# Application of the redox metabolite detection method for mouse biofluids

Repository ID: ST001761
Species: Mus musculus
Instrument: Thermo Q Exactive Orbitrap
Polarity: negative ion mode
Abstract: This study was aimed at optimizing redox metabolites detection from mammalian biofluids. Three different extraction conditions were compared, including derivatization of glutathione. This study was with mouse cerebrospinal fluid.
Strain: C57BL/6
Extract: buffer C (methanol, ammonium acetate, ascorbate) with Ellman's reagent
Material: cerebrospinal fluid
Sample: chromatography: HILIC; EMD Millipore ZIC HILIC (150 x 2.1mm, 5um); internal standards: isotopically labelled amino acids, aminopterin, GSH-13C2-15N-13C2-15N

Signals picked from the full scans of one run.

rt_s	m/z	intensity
608	403.064	8.8e4
608	200.975	7.9e4
608	185.119	6.5e4
609	385.065	9.9e5
609	393.051	5.1e5
609	426.940	4.6e5
609	571.001	3.3e5
609	374.044	3.2e5
609	364.993	2.2e5
609	260.994	2.0e5
609	276.989	1.4e5
609	392.054	1.3e5
609	365.977	9.7e4
609	259.978	8.9e4
610	85.030	1.1e6
610	390.038	7.9e5
610	89.025	6.2e5
610	83.014	5.2e5
610	426.059	4.4e5
610	368.057	4.1e5
610	259.986	3.7e5
610	502.982	2.9e5
610	229.987	1.5e5
610	277.019	1.4e5
610	131.024	1.3e5
610	332.064	1.3e5
610	487.023	1.2e5
610	161.010	1.2e5
610	213.002	1.2e5
610	146.018	1.0e5
610	619.042	9.1e4
610	279.000	7.2e4
610	317.050	7.1e4
610	185.155	5.9e4
610	231.000	5.7e4
612	419.070	8.9e5
612	423.041	5.1e5
612	425.005	3.4e5
612	361.040	1.9e5
612	461.026	5.5e4
613	343.030	3.2e5
613	281.029	2.3e5
613	443.016	2.0e5
613	520.993	1.2e5
613	637.053	1.0e5
613	301.019	8.6e4
613	263.018	8.3e4
613	365.011	7.0e4
613	130.015	5.8e4
613	212.003	5.3e4
613	655.063	5.0e4
615	135.030	9.7e5
615	407.029	3.7e5
615	115.077	3.5e5
615	164.057	2.8e5
615	365.994	2.7e5
615	175.017	2.6e5
615	149.035	2.0e5
615	394.945	1.5e5
615	175.033	1.5e5
615	103.004	1.2e5
615	381.050	1.1e5
615	211.035	9.4e4
615	247.968	8.3e4
615	205.000	7.7e4
615	362.043	7.1e4
615	184.962	7.1e4
615	408.060	6.3e4
616	393.050	8.9e5
616	570.999	4.9e5
616	374.043	4.2e5
616	364.992	2.9e5
616	392.053	2.1e5
616	321.986	2.0e5
616	275.014	1.2e5
616	351.058	1.2e5
616	363.039	9.3e4
616	305.052	7.9e4
616	365.055	7.9e4
616	381.971	7.3e4
616	335.044	6.6e4
616	347.044	5.7e4
617	135.971	9.4e5
617	163.025	7.3e5
617	207.015	6.2e5
617	586.994	5.9e5
617	260.993	5.2e5
617	138.986	4.3e5
617	75.009	4.3e5
617	332.063	2.9e5
617	276.988	2.9e5
617	229.987	2.8e5
617	425.039	2.5e5
617	127.004	2.4e5
617	350.976	2.2e5
617	365.976	2.0e5
617	362.994	2.0e5
617	416.948	1.7e5
617	398.956	1.6e5
617	406.033	1.6e5
